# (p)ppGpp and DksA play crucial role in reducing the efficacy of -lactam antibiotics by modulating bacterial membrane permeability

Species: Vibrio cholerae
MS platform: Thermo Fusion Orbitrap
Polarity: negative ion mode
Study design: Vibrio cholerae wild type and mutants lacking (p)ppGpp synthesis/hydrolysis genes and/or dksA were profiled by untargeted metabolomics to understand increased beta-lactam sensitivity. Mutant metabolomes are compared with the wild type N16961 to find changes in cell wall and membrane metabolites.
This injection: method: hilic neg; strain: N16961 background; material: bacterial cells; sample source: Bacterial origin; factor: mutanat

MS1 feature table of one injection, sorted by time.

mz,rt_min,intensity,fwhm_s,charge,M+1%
322.8303,5.94,6.7e3,11,-,-
396.7629,5.94,6.5e3,11,-,-
230.9914,5.94,5.3e3,9,-,-
289.0179,5.96,4.8e4,7,-,-
352.9970,5.96,3.7e4,12,-,-
766.1083,5.96,2.9e4,9,1,27
342.9476,5.96,2.6e4,5,-,-
425.5690,5.96,2.3e4,9,-,-
354.9940,5.96,2.2e4,11,-,-
254.9317,5.96,1.5e4,7,-,-
471.2393,5.96,1.4e4,7,-,-
356.9927,5.96,1.3e4,11,-,-
252.9734,5.96,1.2e4,11,-,-
132.6080,5.96,1.2e4,11,-,-
133.4222,5.96,1.1e4,14,-,-
373.1731,5.96,8.9e3,14,-,-
337.0447,5.96,7.7e3,7,-,-
233.9658,5.96,6.5e3,7,-,-
390.9529,5.96,5.2e3,7,-,-
72.9929,5.99,3.5e4,16,-,-
133.0330,5.99,2.9e4,16,-,-
133.0283,5.99,2.8e4,12,-,-
716.0519,5.99,2.5e4,7,-,-
133.0302,5.99,2.0e4,14,-,-
186.0174,5.99,1.7e4,11,-,-
132.9990,5.99,1.6e4,25,-,-
399.0464,5.99,1.4e4,7,-,-
133.4235,5.99,1.3e4,11,-,-
132.6067,5.99,1.1e4,18,-,-
539.2658,5.99,9.7e3,7,-,-
132.9236,5.99,8.2e3,18,-,-
406.9669,6.02,4.8e4,9,-,-
339.0460,6.02,4.8e4,7,-,-
596.0208,6.02,4.5e4,9,-,-
390.9929,6.02,2.9e4,9,-,-
221.9755,6.02,2.4e4,11,-,-
191.0673,6.02,1.9e4,9,-,-
404.9877,6.02,1.8e4,9,-,-
627.9528,6.02,1.4e4,7,-,-
628.0563,6.02,1.2e4,7,-,-
331.9479,6.02,1.2e4,7,-,-
332.1465,6.02,1.0e4,16,-,-
378.0979,6.02,9.9e3,9,-,-
351.9977,6.02,8.5e3,9,-,-
206.0016,6.02,7.4e3,9,-,-
249.0553,6.02,7.1e3,7,-,-
415.1837,6.02,7.1e3,7,-,-
538.0462,6.05,4.5e4,9,-,-
146.0235,6.05,4.3e4,7,-,-
791.0842,6.05,3.7e4,7,-,-
373.1002,6.05,3.6e4,7,-,-
743.0741,6.05,3.6e4,7,-,-
245.1144,6.05,3.3e4,11,-,-
829.0402,6.05,2.9e4,7,-,-
157.0141,6.05,2.6e4,11,-,-
146.0640,6.05,2.3e4,11,-,-
523.1684,6.05,2.1e4,7,-,-
132.9968,6.05,2.0e4,14,-,-
389.0792,6.05,1.9e4,9,-,-
556.0181,6.05,1.8e4,7,-,-
246.1097,6.05,1.7e4,9,-,-
591.9764,6.05,1.6e4,7,-,-
576.0023,6.05,1.5e4,7,-,-
230.0073,6.05,1.5e4,11,-,-
344.0328,6.05,1.3e4,7,-,-
136.8626,6.05,1.2e4,9,-,-
321.0494,6.05,1.2e4,9,-,-
112.9371,6.05,1.2e4,9,-,-
357.2510,6.05,1.1e4,7,-,-
723.0557,6.05,1.1e4,7,-,-
318.1310,6.05,1.1e4,11,-,-
209.0092,6.05,1.1e4,7,-,-
589.9973,6.05,1.0e4,7,-,-
302.1360,6.05,8.9e3,19,-,-
255.1101,6.05,8.9e3,7,-,-
125.0243,6.05,8.9e3,11,-,-
337.0632,6.05,8.8e3,9,-,-
218.0671,6.05,8.8e3,14,-,-
304.0147,6.05,8.3e3,14,-,-
214.0333,6.05,7.9e3,7,-,-
408.9652,6.05,7.7e3,7,-,-
374.1571,6.05,7.5e3,9,-,-
390.0561,6.05,6.8e3,9,-,-
181.9859,6.05,6.6e3,9,-,-
359.1575,6.05,6.5e3,12,-,-
293.0992,6.08,5.8e4,9,-,-
132.8677,6.08,5.5e4,11,-,-
226.9963,6.08,5.3e4,12,-,-
247.0937,6.08,5.3e4,9,-,-
246.0621,6.08,5.1e4,7,-,-
168.0277,6.08,5.1e4,11,-,-
257.0070,6.08,4.7e4,16,-,-
455.0975,6.08,3.9e4,11,-,-
183.9707,6.08,3.2e4,7,-,-
245.9713,6.08,3.1e4,7,-,-
228.0488,6.08,3.1e4,11,-,-
132.9952,6.08,2.7e4,18,-,-
244.0140,6.08,2.3e4,9,-,-
204.0045,6.08,1.9e4,11,-,-
134.8660,6.08,1.8e4,14,-,-
215.1037,6.08,1.5e4,7,-,-
261.9869,6.08,1.3e4,7,-,-
208.0017,6.08,1.2e4,11,-,-
125.9001,6.08,1.2e4,11,-,-
246.0211,6.08,9.6e3,7,-,-
512.5742,6.08,8.7e3,7,-,-
344.1465,6.08,7.8e3,9,-,-
380.0594,6.08,6.2e3,7,-,-
186.0408,6.08,6.1e3,14,-,-
125.8995,6.08,6.0e3,35,-,-
360.1415,6.08,5.3e3,9,-,-
205.0354,6.11,3.3e4,18,-,-
344.0403,6.11,2.9e4,9,-,-
531.0652,6.11,2.7e4,7,-,-
134.8646,6.11,2.6e4,12,-,-
146.0686,6.11,2.1e4,7,-,-
123.9020,6.11,2.0e4,12,-,-
466.9784,6.11,2.0e4,11,-,-
156.0665,6.11,1.9e4,9,-,-
145.0141,6.11,1.8e4,18,-,-
406.5430,6.11,1.7e4,9,-,-
246.0175,6.11,1.7e4,39,-,-
712.8439,6.11,1.2e4,9,2,86
288.1204,6.11,1.1e4,9,-,-
98.9557,6.11,1.0e4,9,-,-
406.0511,6.11,9.1e3,9,-,-
574.0601,6.11,8.6e3,7,-,-
144.0665,6.11,7.4e3,46,-,-
283.9771,6.11,6.6e3,9,-,-
398.5455,6.11,6.0e3,9,-,-
316.0441,6.14,5.4e4,9,-,-
233.0780,6.14,4.6e4,9,-,-
402.6678,6.14,3.6e4,9,-,-
376.0656,6.14,2.9e4,9,-,-
620.0539,6.14,2.8e4,7,-,-
343.0500,6.14,2.8e4,7,-,-
414.0213,6.14,2.7e4,9,-,-
354.0000,6.14,2.7e4,9,-,-
274.1047,6.14,2.4e4,9,-,-
160.0614,6.14,2.1e4,7,-,-
493.1093,6.14,2.0e4,7,-,-
404.1049,6.14,1.9e4,11,-,-
398.0534,6.14,1.9e4,9,-,-
431.1045,6.14,1.9e4,7,-,-
687.1074,6.14,1.4e4,7,-,-
321.0877,6.14,8.8e3,11,-,-
245.0335,6.14,6.3e3,30,-,-
571.1285,6.17,5.5e4,7,-,-
275.0887,6.17,4.9e4,7,-,-
493.0269,6.17,4.4e4,9,-,-
618.0858,6.17,4.1e4,7,-,-
597.1678,6.17,3.4e4,7,-,-
516.0541,6.17,2.4e4,14,-,-
363.6111,6.17,2.4e4,5,-,-
326.9798,6.17,2.0e4,5,-,-
499.1072,6.17,1.9e4,7,-,-
728.2293,6.17,1.6e4,7,-,-
619.8272,6.17,9.6e3,5,-,-
192.9907,6.17,9.0e3,14,-,-
141.9236,6.17,6.5e3,39,-,-
363.0337,6.20,5.3e4,12,-,-
588.6559,6.20,4.2e4,7,-,-
318.5119,6.20,4.1e4,7,-,-
518.0697,6.20,3.6e4,7,-,-
553.0480,6.20,3.6e4,9,-,-
244.9391,6.20,3.2e4,9,-,-
438.9816,6.20,3.1e4,9,-,-
442.0526,6.20,3.0e4,9,-,-
576.0751,6.20,2.8e4,7,-,-
334.1258,6.20,2.7e4,9,-,-
603.6609,6.20,2.6e4,7,-,-
360.9847,6.20,2.3e4,11,-,-
380.9762,6.20,1.8e4,7,-,-
588.0753,6.20,1.6e4,7,-,-
329.0307,6.20,1.5e4,9,-,-
436.9661,6.20,1.4e4,7,-,-
261.0018,6.20,1.4e4,9,-,-
304.1152,6.20,1.4e4,12,-,-
378.9605,6.20,1.3e4,7,-,-
419.9885,6.20,1.3e4,7,-,-
338.0666,6.20,1.2e4,7,-,-
765.1009,6.20,1.2e4,9,-,-
287.0176,6.20,1.1e4,11,-,-
254.9680,6.20,1.1e4,11,-,-
260.0890,6.20,1.1e4,11,-,-
396.9614,6.20,9.4e3,7,-,-
273.1206,6.20,7.3e3,12,-,-
480.0774,6.20,6.4e3,7,-,-
153.9910,6.20,5.9e3,7,-,-
134.8945,6.23,5.3e4,35,-,-
165.0192,6.23,4.4e4,62,-,-
482.1024,6.23,4.1e4,7,-,-
217.0831,6.23,4.1e4,9,-,-
302.9446,6.23,3.7e4,7,-,-
243.0988,6.23,2.6e4,7,-,-
313.0444,6.23,2.0e4,9,-,-
543.6046,6.23,1.5e4,7,-,-
230.5299,6.23,1.5e4,9,-,-
472.0628,6.23,1.5e4,9,-,-
108.9018,6.23,1.4e4,7,-,-
